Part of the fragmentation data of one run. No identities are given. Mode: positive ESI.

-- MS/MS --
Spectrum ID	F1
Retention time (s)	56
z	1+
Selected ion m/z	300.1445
#m/z (Th)	I(rel)
82.1041	0.27
111.0172	0.27
158.1410	0.27
186.1769	0.26
193.1901	0.30
201.1420	0.31
204.2418	0.25
208.2668	0.24
231.2253	0.34
237.0885	0.33
238.0567	0.26
240.1854	0.56
241.1450	0.25
242.0642	0.93
253.1989	0.77
256.2718	0.29
257.0537	0.30
258.2332	0.57
259.8929	0.67
264.1391	0.62
272.0980	0.28
283.2793	1.00

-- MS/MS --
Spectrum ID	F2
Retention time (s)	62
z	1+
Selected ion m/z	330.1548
#m/z (Th)	I(rel)
145.0660	0.12
186.1049	0.26
187.1316	0.07
189.2047	0.06
207.2107	0.05
210.9626	0.34
244.8515	0.10
245.9750	0.05
252.0294	0.05
254.0991	0.04
258.1432	0.07
267.0820	0.04
269.2423	0.05
270.1189	0.09
271.0594	0.04
272.1232	0.07
273.0214	0.05
285.2770	0.05
287.9199	0.04
294.1291	0.08
313.2066	0.20
330.1569	1.00

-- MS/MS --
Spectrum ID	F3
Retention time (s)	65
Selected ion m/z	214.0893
#m/z (Th)	I(rel)
113.0732	0.06
124.0075	0.09
128.0120	0.13
138.0440	0.08
141.0348	0.05
150.0747	0.04
154.1556	0.15
158.0619	1.00
195.1974	0.30
196.1616	0.08
197.2301	0.30

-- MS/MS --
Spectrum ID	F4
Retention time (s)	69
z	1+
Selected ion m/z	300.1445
#m/z (Th)	I(rel)
83.0382	0.07
106.0606	0.08
145.0159	0.16
165.0660	0.13
174.0261	0.27
198.8469	0.14
200.0288	0.05
209.9957	0.06
211.2318	0.08
213.2013	0.13
214.8835	0.24
225.0981	0.08
229.9865	0.08
240.0618	0.24
240.9596	0.18
242.2448	0.21
242.9939	0.18
254.2665	0.20
265.1194	0.15
272.3356	0.12
282.1906	1.00
283.0132	1.00

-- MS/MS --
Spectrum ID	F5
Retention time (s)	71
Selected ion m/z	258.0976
#m/z (Th)	I(rel)
82.9801	0.12
117.1575	0.08
128.9366	0.13
186.1312	0.04
197.9927	0.31
200.0094	0.34
210.0230	0.13
212.1177	0.14
214.1015	0.24
230.1915	0.04
231.1328	0.07
240.1900	1.00
241.1457	0.81

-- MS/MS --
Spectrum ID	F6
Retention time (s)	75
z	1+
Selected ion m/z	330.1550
#m/z (Th)	I(rel)
128.9617	0.03
145.1363	0.03
186.0942	0.12
188.9901	0.05
207.1771	0.05
211.0500	0.16
244.9067	0.25
246.2014	0.03
252.1108	0.06
253.2040	0.07
254.2003	0.03
258.2246	0.05
270.1411	0.11
281.2304	0.03
285.2168	0.06
288.0150	0.04
295.7800	0.03
311.3825	0.03
312.1855	0.13
313.1694	0.07
314.1731	0.06
330.1534	1.00

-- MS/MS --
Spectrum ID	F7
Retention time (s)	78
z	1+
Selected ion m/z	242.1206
#m/z (Th)	I(rel)
129.1123	0.14
156.0634	0.32
157.0347	0.14
174.1930	0.38
181.9871	0.64
197.8684	0.58
198.9081	0.18
200.0690	0.71
200.8099	1.00
206.9837	0.27
221.0268	0.33
223.2626	0.12
224.2665	0.72

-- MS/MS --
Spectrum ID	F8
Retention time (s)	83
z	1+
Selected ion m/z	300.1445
#m/z (Th)	I(rel)
81.0873	0.08
106.0593	0.15
123.1257	0.06
156.0904	0.06
164.1991	0.19
166.1205	0.14
188.0386	0.05
214.9106	0.15
216.0807	0.07
236.9022	0.14
239.8915	0.22
240.7536	0.07
242.0722	0.35
243.2608	0.46
244.9875	0.05
247.1084	0.11
254.1628	0.34
259.2023	0.08
263.9346	0.34
269.2438	0.07
282.2887	0.83
283.1747	1.00

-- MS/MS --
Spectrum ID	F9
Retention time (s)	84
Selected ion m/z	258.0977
#m/z (Th)	I(rel)
71.8962	0.09
80.9802	0.17
104.1224	0.12
129.0136	0.10
143.1786	0.08
153.0528	0.13
153.9905	0.09
168.1829	0.11
175.8886	0.07
184.0926	0.05
186.1563	0.07
198.0284	0.26
199.1666	0.05
199.8402	0.17
201.1201	0.22
217.0321	0.04
223.0759	0.11
240.2117	0.92
241.1215	1.00

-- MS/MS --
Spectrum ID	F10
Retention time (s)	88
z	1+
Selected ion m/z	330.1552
#m/z (Th)	I(rel)
121.0787	0.14
186.1115	0.84
187.1291	0.13
210.9146	0.63
213.1889	0.26
218.2058	0.15
241.0607	0.17
245.0498	1.00
250.0196	0.20
251.9236	0.14
254.0269	0.14
256.2159	0.11
269.9915	0.16
271.0197	0.26
272.1835	0.16
273.0654	0.11
284.8907	0.23
286.1560	0.13
288.9417	0.19
294.1774	0.24
312.1041	0.27
313.2004	0.87

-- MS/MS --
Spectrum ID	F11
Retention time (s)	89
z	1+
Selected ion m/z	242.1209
#m/z (Th)	I(rel)
81.0102	0.12
95.1272	0.14
106.9491	0.13
109.1150	0.08
113.0898	0.08
154.0092	0.18
156.9342	0.67
160.1389	0.12
165.0814	0.26
169.1672	0.11
179.0901	0.07
180.1887	0.08
181.1687	0.12
182.1176	0.55
186.1950	0.09
196.1940	1.00
197.1707	0.08
199.9470	0.20
206.1300	0.39
214.2046	0.30
224.2342	0.35
225.1803	0.10

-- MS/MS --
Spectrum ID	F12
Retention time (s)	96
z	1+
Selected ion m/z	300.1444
#m/z (Th)	I(rel)
106.1349	0.02
152.0721	0.11
159.1807	0.12
180.1230	0.05
182.2133	0.05
190.0884	0.03
198.2230	0.05
206.2126	0.10
210.0869	0.06
215.0153	0.20
222.1538	0.17
225.2225	0.04
229.1156	0.08
236.9444	0.04
242.1945	0.04
242.9260	0.03
254.2349	0.16
256.0781	0.03
257.1202	0.10
272.2569	0.05
282.1373	1.00
283.1854	0.57

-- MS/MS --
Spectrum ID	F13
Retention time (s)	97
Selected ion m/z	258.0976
#m/z (Th)	I(rel)
129.0037	0.25
149.0333	0.48
151.1934	0.26
155.0891	0.59
159.1015	0.17
172.1966	0.28
174.0435	0.46
180.1753	0.42
184.1112	0.25
185.1770	0.15
186.1216	0.37
198.0055	0.17
200.2066	0.35
200.9609	0.18
202.0052	0.55
211.1735	0.14
212.2416	1.00
214.0305	0.21
217.1431	0.20
230.2683	0.25
239.2402	0.62
241.1729	0.58

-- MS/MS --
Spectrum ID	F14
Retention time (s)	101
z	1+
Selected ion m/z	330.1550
#m/z (Th)	I(rel)
164.9370	0.20
186.0800	0.91
187.2299	0.19
207.1064	0.34
210.9562	0.77
231.0498	0.14
244.9469	0.76
248.0438	0.16
251.0196	0.22
253.9168	0.28
258.0901	0.23
266.7467	0.12
270.1277	0.27
270.8806	0.16
272.1374	0.51
285.3136	0.15
288.9336	0.18
294.1321	0.35
294.9058	0.50
311.1017	0.56
312.1082	1.00
313.1134	0.48

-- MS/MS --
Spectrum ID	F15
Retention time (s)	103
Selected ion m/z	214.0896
#m/z (Th)	I(rel)
86.1202	0.04
89.1029	0.08
114.1220	0.19
121.1644	0.12
127.1009	0.07
147.1180	0.08
154.0719	0.09
158.0777	0.24
172.2173	0.12
173.0945	0.12
186.0211	0.16
196.0327	1.00
197.0030	0.43

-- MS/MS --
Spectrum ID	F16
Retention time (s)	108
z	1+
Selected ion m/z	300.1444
#m/z (Th)	I(rel)
106.0642	0.52
136.1422	0.10
156.0878	0.11
168.1906	0.38
169.1957	0.07
198.1577	0.05
200.2021	0.22
207.2334	0.06
210.9833	0.07
215.0596	0.35
219.9525	0.06
229.0105	0.07
236.1682	0.11
241.1847	0.11
242.2376	0.67
251.1487	0.13
256.2417	0.16
258.0644	0.17
261.9305	0.17
281.7021	0.42
283.2594	1.00
297.1973	0.16

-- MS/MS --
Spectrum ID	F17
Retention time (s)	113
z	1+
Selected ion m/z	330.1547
#m/z (Th)	I(rel)
145.1484	0.99
176.9599	0.13
186.1724	1.00
210.8875	0.73
238.2106	0.19
245.0490	0.49
252.8806	0.21
255.0471	0.13
258.2292	0.22
264.7604	0.20
269.3130	0.16
270.1878	0.26
271.0929	0.16
272.1160	0.63
281.3528	0.17
284.2135	0.15
287.9553	0.14
294.3077	0.13
295.2414	0.42
311.3014	0.38
312.1230	0.74
313.1180	0.93

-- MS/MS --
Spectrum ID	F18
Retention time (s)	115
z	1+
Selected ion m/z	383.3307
#m/z (Th)	I(rel)
145.0926	0.08
163.1985	0.15
191.2070	0.08
231.0079	0.07
239.2928	0.10
247.2897	0.08
253.1978	0.15
263.0343	0.08
264.7031	0.08
271.1896	0.10
284.8491	0.21
297.3391	0.07
299.0187	0.07
322.9216	0.24
325.0583	0.30
338.0349	0.07
339.2040	0.09
341.4189	0.07
347.1909	0.07
355.1863	0.07
365.2711	1.00
366.3520	0.12

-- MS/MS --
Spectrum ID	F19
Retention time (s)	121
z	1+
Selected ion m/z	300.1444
#m/z (Th)	I(rel)
93.0241	0.08
97.0966	0.16
129.1507	0.12
148.9268	0.15
152.1491	0.14
198.0550	0.08
214.9098	0.28
216.1727	0.10
224.9379	0.18
226.1943	0.12
239.1198	0.28
240.1568	0.42
241.0186	0.51
242.1185	0.35
246.8811	0.08
249.1366	0.16
258.2777	0.07
262.1334	0.23
271.7720	0.21
281.2069	0.21
282.0894	0.83
283.0929	1.00

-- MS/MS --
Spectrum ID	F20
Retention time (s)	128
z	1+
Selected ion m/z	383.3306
#m/z (Th)	I(rel)
175.1790	0.02
239.2937	0.03
263.0808	0.06
284.8447	1.00
285.8433	0.04
323.0871	0.03
325.1886	0.05
337.1643	0.02
338.9609	0.02
347.1870	0.04
365.1508	0.40
366.3017	0.03

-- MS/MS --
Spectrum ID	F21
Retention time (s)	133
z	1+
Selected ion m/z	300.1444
#m/z (Th)	I(rel)
254.1165	0.02
255.2032	0.02
282.1630	0.11
283.1343	1.00
283.7405	0.06

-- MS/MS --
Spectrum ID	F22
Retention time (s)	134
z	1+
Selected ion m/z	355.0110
#m/z (Th)	I(rel)
175.0681	0.10
199.1062	0.09
217.1525	0.09
228.1685	0.08
235.1166	0.14
255.2164	0.11
263.1451	0.12
267.0993	0.22
279.1139	0.10
280.9706	0.18
292.9510	0.13
294.3195	0.11
295.1720	0.22
296.2843	0.08
297.1748	0.31
309.1308	0.21
311.1676	0.14
319.2930	0.08
323.1302	1.00
336.3439	0.38
337.0978	0.99
338.0478	0.14

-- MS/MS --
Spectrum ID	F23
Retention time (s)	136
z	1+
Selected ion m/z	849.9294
#m/z (Th)	I(rel)
199.1494	0.18
285.1233	0.17
339.7687	0.16
344.0886	0.21
458.0940	0.06
472.4213	0.21
474.2607	0.06
552.6159	0.06
578.5253	0.17
602.8900	0.05
646.4205	0.07
674.1187	0.17
738.1078	0.09
748.6974	0.09
754.6716	0.21
759.5036	0.06
770.3758	0.08
771.9373	0.22
791.9559	1.00
811.4765	0.12
831.9734	0.23
846.0345	0.30

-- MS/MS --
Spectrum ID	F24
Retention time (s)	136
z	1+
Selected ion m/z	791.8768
#m/z (Th)	I(rel)
478.0239	0.03
558.7900	0.09
572.8011	0.18
686.6695	0.12
700.7146	0.15
718.7798	0.05
773.8083	1.00

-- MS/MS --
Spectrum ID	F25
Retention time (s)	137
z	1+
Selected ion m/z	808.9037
#m/z (Th)	I(rel)
294.9114	0.03
431.1257	0.03
455.4079	0.03
531.1945	0.03
543.0706	0.05
587.2253	0.07
625.4627	0.03
669.3529	0.03
675.3110	0.03
689.2908	0.31
709.2469	0.04
711.0139	0.10
714.9254	0.05
750.5034	0.04
751.3563	0.04
760.3968	0.05
764.5454	0.04
765.4770	0.05
773.8423	0.05
777.3713	0.03
790.6725	0.10
791.8936	1.00

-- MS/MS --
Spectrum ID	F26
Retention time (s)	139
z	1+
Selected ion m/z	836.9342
#m/z (Th)	I(rel)
299.9143	0.05
372.9680	0.25
386.9840	0.15
399.9548	0.04
413.8136	0.06
413.9705	0.32
430.9730	0.05
444.9890	0.36
456.8536	0.16
485.8335	0.14
527.8663	0.47
531.8984	0.45
540.8758	0.07
541.8832	0.31
545.9146	0.22
558.8856	0.99
572.9013	1.00
595.7343	0.10
645.9548	0.20
686.7986	0.10
700.8131	0.06
773.8660	0.18

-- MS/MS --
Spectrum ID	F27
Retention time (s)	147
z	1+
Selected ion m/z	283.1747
#m/z (Th)	I(rel)
89.1025	0.64
133.0876	0.98
177.1159	1.00
195.1253	0.20
221.0930	0.11
239.1710	0.15
247.2364	0.03
265.1739	0.18
266.2366	0.03

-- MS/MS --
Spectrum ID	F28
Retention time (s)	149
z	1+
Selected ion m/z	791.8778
#m/z (Th)	I(rel)
477.9531	0.03
558.8138	0.08
572.8234	0.19
663.9801	0.02
686.7189	0.10
700.6841	0.15
718.7698	0.05
773.8208	1.00

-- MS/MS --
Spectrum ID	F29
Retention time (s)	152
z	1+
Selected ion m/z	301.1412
#m/z (Th)	I(rel)
219.1252	0.02
237.1777	0.01
241.2315	0.01
245.0431	0.05
255.1702	0.02
257.2132	0.02
259.1284	0.01
269.3092	0.03
283.0926	0.09
284.0704	0.12
301.1401	1.00

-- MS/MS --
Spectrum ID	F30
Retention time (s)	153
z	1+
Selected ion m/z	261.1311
#m/z (Th)	I(rel)
95.0266	0.15
97.1188	0.13
125.1429	0.06
127.0854	0.06
133.1226	0.06
134.9302	0.10
165.1695	0.06
172.0773	0.05
175.2126	0.09
179.0928	0.88
183.0526	0.57
187.1059	0.05
188.0949	0.05
197.2376	0.11
202.8470	0.11
204.0328	0.19
216.9803	0.09
218.0859	0.13
219.0783	0.07
229.0121	0.52
243.1465	1.00
244.0876	0.07

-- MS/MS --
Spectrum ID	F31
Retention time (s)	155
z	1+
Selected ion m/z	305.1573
#m/z (Th)	I(rel)
128.9366	0.06
148.9837	0.07
179.0724	0.10
189.2202	0.06
195.1564	0.11
203.0902	0.07
208.9418	0.08
215.1210	0.27
216.1809	0.08
217.0181	0.08
222.9726	0.41
237.0058	0.06
245.2688	0.20
247.0043	0.13
248.9804	0.06
259.1386	0.11
261.0936	0.15
269.2101	0.07
273.0925	1.00
287.1145	0.73
288.0734	0.10
290.8734	0.06

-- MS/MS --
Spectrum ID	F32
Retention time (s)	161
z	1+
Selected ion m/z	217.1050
#m/z (Th)	I(rel)
87.1224	0.02
89.0931	0.02
111.1003	0.10
113.0736	0.02
117.1030	0.04
125.1160	0.08
127.0977	0.02
132.9018	0.08
147.1807	0.08
151.0448	0.04
155.0164	0.91
161.0518	0.05
173.0909	0.82
174.0056	0.09
176.0995	0.04
185.1743	0.08
186.9157	0.04
199.0937	1.00
200.1397	0.23

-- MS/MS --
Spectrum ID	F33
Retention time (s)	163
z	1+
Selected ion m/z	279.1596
#m/z (Th)	I(rel)
128.9535	0.05
146.0634	0.10
149.0233	1.00
156.9483	0.04

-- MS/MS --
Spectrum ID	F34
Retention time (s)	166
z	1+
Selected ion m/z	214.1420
#m/z (Th)	I(rel)
57.9468	0.02
94.9057	0.02
137.1823	0.06
149.1477	0.03
157.0690	0.03
158.0636	0.21
164.0396	0.10
167.1433	0.12
172.2025	0.14
178.1754	0.06
179.1561	0.10
182.1458	0.06
195.1878	0.20
196.0193	0.46
197.2083	1.00

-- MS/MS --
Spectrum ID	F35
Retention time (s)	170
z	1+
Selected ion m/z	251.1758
#m/z (Th)	I(rel)
57.0874	0.02
58.9696	0.28
117.1084	0.78
123.1044	0.02
128.9771	0.05
130.0661	1.00
135.0918	0.11
175.0748	0.64
191.1697	0.03
193.2313	0.14
207.0494	0.02
209.1945	0.03
215.2292	0.02
223.2639	0.03
233.1489	0.24

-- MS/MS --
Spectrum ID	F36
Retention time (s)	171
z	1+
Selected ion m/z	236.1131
#m/z (Th)	I(rel)
56.0678	0.06
104.1054	0.88
159.0486	1.00
171.1825	0.11
200.2094	0.02
201.2495	0.02
208.2473	0.03
217.2692	0.04
218.2709	0.18
219.0949	0.06

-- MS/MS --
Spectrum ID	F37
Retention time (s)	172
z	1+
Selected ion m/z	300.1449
#m/z (Th)	I(rel)
85.0355	0.08
170.1050	0.06
199.2011	0.03
210.2097	0.05
215.2410	0.03
227.0974	0.28
228.2540	0.36
236.1333	0.05
241.0363	0.72
242.1357	0.09
245.1474	0.05
254.2220	0.07
256.0148	0.04
264.3266	0.03
267.9589	0.13
270.0747	0.06
271.2946	0.07
272.0405	0.04
281.2638	0.38
282.2467	0.63
283.1937	1.00
283.8882	0.12

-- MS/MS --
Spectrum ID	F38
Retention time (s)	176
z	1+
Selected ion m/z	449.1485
#m/z (Th)	I(rel)
94.9184	0.02
128.9535	0.12
132.1405	0.02
143.9822	0.03
152.9326	0.03
260.9914	0.17
267.9123	0.03
284.8665	0.03
291.9239	0.02
321.0176	0.02
322.9741	0.02
328.8336	0.14
337.0231	0.57
393.0860	1.00
430.7832	0.03
449.1419	0.19

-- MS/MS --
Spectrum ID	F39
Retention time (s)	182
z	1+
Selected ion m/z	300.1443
#m/z (Th)	I(rel)
109.1075	0.04
182.0774	0.03
203.2612	0.04
211.1658	0.10
212.2081	0.03
219.1227	0.04
221.1635	0.05
225.2187	0.04
227.0987	0.44
228.1484	0.25
239.9362	0.12
241.1973	0.09
242.0336	0.06
243.2216	0.08
245.1570	0.10
252.2271	0.04
265.2502	0.03
268.2089	0.04
272.3224	0.12
281.2582	0.42
282.2366	1.00
283.1154	0.85

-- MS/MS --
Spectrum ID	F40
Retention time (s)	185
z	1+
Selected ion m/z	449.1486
#m/z (Th)	I(rel)
128.9532	0.05
147.1173	0.02
164.9223	0.02
260.9920	0.16
328.8321	0.08
337.0233	0.55
393.0860	1.00
449.1422	0.14

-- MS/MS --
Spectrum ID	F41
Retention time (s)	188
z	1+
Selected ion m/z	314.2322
#m/z (Th)	I(rel)
85.0380	0.25
135.0631	0.05
153.1479	0.10
182.1107	0.02
239.1843	0.02
240.2693	0.02
241.2222	0.07
242.1443	0.05
254.1195	0.02
255.1277	1.00
257.2118	0.04
278.2714	0.02
295.2297	0.03
296.1848	0.14
297.1195	0.12

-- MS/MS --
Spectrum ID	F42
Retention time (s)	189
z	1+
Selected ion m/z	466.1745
#m/z (Th)	I(rel)
346.1228	0.06
365.0185	0.03
368.9026	0.04
381.1320	0.15
384.7919	0.09
386.0630	0.03
391.2604	0.04
402.9634	0.06
405.8239	0.12
406.6761	0.05
408.8773	0.18
410.0106	0.05
421.9861	0.04
422.8271	0.03
424.9789	0.04
430.3304	0.03
431.3152	0.11
434.1460	0.03
440.7849	0.03
444.2103	0.03
447.6853	0.19
448.9522	1.00

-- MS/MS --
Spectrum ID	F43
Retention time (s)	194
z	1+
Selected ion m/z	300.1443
#m/z (Th)	I(rel)
99.0897	0.07
109.1136	0.05
123.1411	0.04
136.1450	0.05
168.1972	0.09
169.0698	0.06
199.0872	0.09
200.9243	0.07
203.9783	0.08
224.0338	0.05
227.2533	0.06
235.2924	0.06
238.1687	0.06
241.1624	0.42
242.1609	0.23
249.2456	0.06
254.1749	0.22
264.1206	0.06
270.3004	0.06
281.2829	0.14
282.2368	0.47
283.2248	1.00

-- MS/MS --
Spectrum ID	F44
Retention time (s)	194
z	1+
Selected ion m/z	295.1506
#m/z (Th)	I(rel)
162.0405	1.00
277.2159	0.11
278.2191	0.06
295.1487	0.02

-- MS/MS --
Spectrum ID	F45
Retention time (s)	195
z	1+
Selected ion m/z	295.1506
#m/z (Th)	I(rel)
162.0036	1.00
259.2558	0.02
277.2277	0.39
278.2119	0.10

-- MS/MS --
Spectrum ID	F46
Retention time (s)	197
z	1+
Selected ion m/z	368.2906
#m/z (Th)	I(rel)
100.0134	0.09
113.1295	0.10
116.9158	0.09
128.9533	1.00
144.8915	0.09
164.9282	0.29
189.1055	0.08
194.1152	0.39
218.9911	0.09
224.1260	0.18
228.2010	0.09
248.1330	0.09
260.8801	0.27
286.8580	0.15
292.2202	0.09
328.2135	0.09
331.8202	0.09

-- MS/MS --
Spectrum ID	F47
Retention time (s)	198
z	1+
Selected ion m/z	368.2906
#m/z (Th)	I(rel)
174.1857	0.06
194.1506	0.11
219.2173	0.08
249.2657	0.06
254.2942	0.08
254.9275	0.06
262.7829	0.13
268.2699	0.12
283.0756	0.11
287.0436	0.30
307.7979	0.13
308.8825	0.12
310.1941	0.46
313.1444	0.06
324.1410	0.08
326.0437	0.10
327.1442	0.21
329.8331	0.08
333.3595	0.11
350.2424	0.78
351.2864	1.00
359.1906	0.09

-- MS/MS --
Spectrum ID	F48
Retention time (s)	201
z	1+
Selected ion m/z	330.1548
#m/z (Th)	I(rel)
85.0570	0.17
144.9683	0.15
158.1357	0.09
178.1388	0.11
186.1436	0.25
210.9721	0.12
239.2290	0.11
244.9344	0.16
253.1227	0.10
257.1957	0.69
258.1911	0.64
269.3109	0.22
270.2091	0.64
271.1422	0.33
272.1627	0.11
277.1365	0.12
288.9425	0.09
294.3124	0.35
295.2137	0.13
311.1273	0.35
312.1893	1.00
313.1406	0.22

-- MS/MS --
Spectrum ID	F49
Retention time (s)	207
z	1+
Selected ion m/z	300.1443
#m/z (Th)	I(rel)
84.9706	0.10
140.1869	0.08
172.1027	0.07
178.0071	0.09
214.9787	0.10
232.1903	0.13
239.2864	0.06
240.2603	0.15
240.8870	0.40
242.1640	0.16
243.2110	0.21
252.8932	0.10
254.3161	0.24
255.1713	0.33
259.2202	0.11
270.1185	0.20
272.1465	0.14
281.2839	0.47
282.3237	0.88
283.2149	1.00
284.8618	0.05
296.9128	0.06

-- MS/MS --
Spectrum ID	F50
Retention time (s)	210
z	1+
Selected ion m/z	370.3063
#m/z (Th)	I(rel)
161.1950	0.12
203.1571	0.08
220.1993	0.07
229.1922	0.11
234.2108	0.15
243.2601	0.13
244.2823	0.14
247.2153	0.10
250.2392	0.09
260.3222	0.12
274.2713	0.08
284.9084	0.15
286.3145	0.11
288.1917	0.16
306.9489	0.12
309.9063	0.11
310.9261	0.08
312.1867	0.14
334.3066	1.00
342.3657	0.09
352.1727	0.25
353.2875	0.16

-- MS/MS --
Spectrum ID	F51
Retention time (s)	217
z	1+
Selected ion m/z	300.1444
#m/z (Th)	I(rel)
108.0008	0.08
145.1127	0.06
183.9587	0.06
186.1819	0.06
191.1597	0.11
200.2566	0.12
208.2243	0.12
210.2249	0.13
229.1451	0.06
237.8889	0.11
239.1259	0.12
240.2281	0.07
241.1913	0.08
242.8294	0.17
244.0329	0.09
245.1821	0.07
258.0334	0.09
259.0000	0.10
261.9457	0.08
270.0111	0.09
272.3268	0.11
283.1829	1.00

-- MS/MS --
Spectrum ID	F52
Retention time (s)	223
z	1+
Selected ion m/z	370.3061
#m/z (Th)	I(rel)
147.1692	0.10
162.1091	0.09
203.2294	0.09
204.2193	0.10
215.2340	0.11
229.1208	0.08
233.1794	0.09
234.2646	0.15
243.2374	0.24
244.2249	0.10
245.2382	0.13
258.2483	0.11
259.2415	0.26
272.1026	0.09
273.3236	0.10
285.0597	0.14
310.0156	0.12
312.0613	0.17
313.0390	0.10
334.2393	1.00
352.1192	0.39
353.0571	0.13

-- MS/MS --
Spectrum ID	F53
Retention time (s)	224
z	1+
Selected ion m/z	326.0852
#m/z (Th)	I(rel)
170.1785	0.11
183.1102	0.05
199.1856	0.06
215.2508	0.04
234.0710	0.04
241.0264	0.05
244.1343	0.06
245.0708	0.10
253.1996	0.08
254.2733	0.07
263.0779	0.04
266.2642	0.04
268.0512	0.12
268.8573	0.05
280.0024	0.07
282.0312	0.05
283.1479	0.10
290.1719	0.07
293.1627	0.05
307.2185	0.22
308.2811	1.00
309.1930	0.46

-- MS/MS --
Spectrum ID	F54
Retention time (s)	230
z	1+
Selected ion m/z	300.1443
#m/z (Th)	I(rel)
92.8628	0.13
170.1188	0.08
188.0088	0.08
199.1510	0.06
205.2541	0.06
211.1368	0.08
214.9526	0.12
226.9597	0.12
237.2374	0.14
240.1797	0.25
240.9156	0.27
242.0904	0.06
243.2845	0.09
248.2588	0.06
258.0845	0.12
258.9760	0.12
264.2577	0.35
270.2682	0.08
272.2274	0.26
281.3315	0.09
282.2650	0.81
283.1189	1.00

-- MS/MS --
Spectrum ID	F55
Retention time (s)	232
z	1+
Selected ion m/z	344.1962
#m/z (Th)	I(rel)
91.0372	0.13
126.0580	0.15
128.9533	0.63
192.1440	0.14
199.1333	0.18
200.1355	0.25
236.9003	0.17
253.0902	0.14
254.1850	0.15
262.8981	1.00
278.9732	0.17
280.9089	0.15
284.1929	0.55
285.0106	0.13
285.2057	0.32

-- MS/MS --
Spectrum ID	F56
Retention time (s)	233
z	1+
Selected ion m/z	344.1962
#m/z (Th)	I(rel)
84.9853	0.04
182.1997	0.04
208.0055	0.07
212.1679	0.04
241.1702	0.07
243.2509	0.04
258.7271	0.05
262.9561	0.12
271.2225	0.06
272.1531	0.26
281.3066	0.03
283.3243	0.07
284.1439	0.43
285.2059	0.40
286.0853	0.40
286.8329	0.15
299.8078	0.09
301.2175	0.06
303.0077	0.04
309.2384	0.09
326.1992	0.41
327.3047	1.00

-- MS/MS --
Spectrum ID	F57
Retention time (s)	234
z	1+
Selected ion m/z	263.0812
#m/z (Th)	I(rel)
105.0475	0.08
113.0633	0.04
122.9569	0.03
141.0504	0.04
147.1880	0.03
149.1873	0.08
161.2053	0.05
165.0474	0.14
167.1375	0.09
175.1419	0.10
177.1228	0.05
189.2232	0.03
193.1996	0.05
203.1559	0.19
204.8049	0.09
206.0604	0.07
221.1797	0.04
221.9749	0.06
227.1304	0.07
235.1401	0.09
245.1095	1.00
246.0505	0.07

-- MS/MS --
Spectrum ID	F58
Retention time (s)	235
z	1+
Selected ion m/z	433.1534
#m/z (Th)	I(rel)
159.1209	0.02
215.0749	0.11
223.0554	0.09
244.9484	0.12
271.1896	0.05
279.1221	0.35
320.9538	0.41
322.9018	0.05
335.1405	0.36
372.8653	0.03
377.0031	1.00
396.3258	0.05
397.3644	0.08
414.3345	0.06
415.2640	0.17
416.3203	0.07

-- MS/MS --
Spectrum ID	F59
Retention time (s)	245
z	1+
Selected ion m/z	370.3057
#m/z (Th)	I(rel)
135.1179	0.32
147.0814	0.19
190.2029	0.19
191.1707	0.26
203.1521	0.22
215.1297	0.30
220.1021	0.31
233.2760	0.19
243.2988	0.55
244.2784	0.29
257.2688	0.44
259.2437	0.44
260.3253	0.30
284.9059	0.23
288.3023	0.27
310.1059	0.37
311.1419	0.96
312.1663	0.65
313.0547	0.34
334.2196	1.00
352.3769	0.55
353.2750	0.22

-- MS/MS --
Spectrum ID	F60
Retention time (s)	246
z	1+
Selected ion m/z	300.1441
#m/z (Th)	I(rel)
110.9504	0.03
150.1014	0.06
170.0243	0.03
200.1691	0.06
206.2228	0.02
214.2537	0.03
227.1056	0.06
240.1627	0.10
241.1057	0.08
242.1419	0.05
242.7733	0.03
244.2538	0.03
245.9187	0.03
255.1723	0.08
258.1444	0.05
265.1609	0.11
268.0216	0.05
272.8985	0.02
281.1729	0.16
282.2028	0.44
283.1138	1.00

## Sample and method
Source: Homo sapiens
Extract: modified Folch chloroform/methanol
Material: plasma
Method: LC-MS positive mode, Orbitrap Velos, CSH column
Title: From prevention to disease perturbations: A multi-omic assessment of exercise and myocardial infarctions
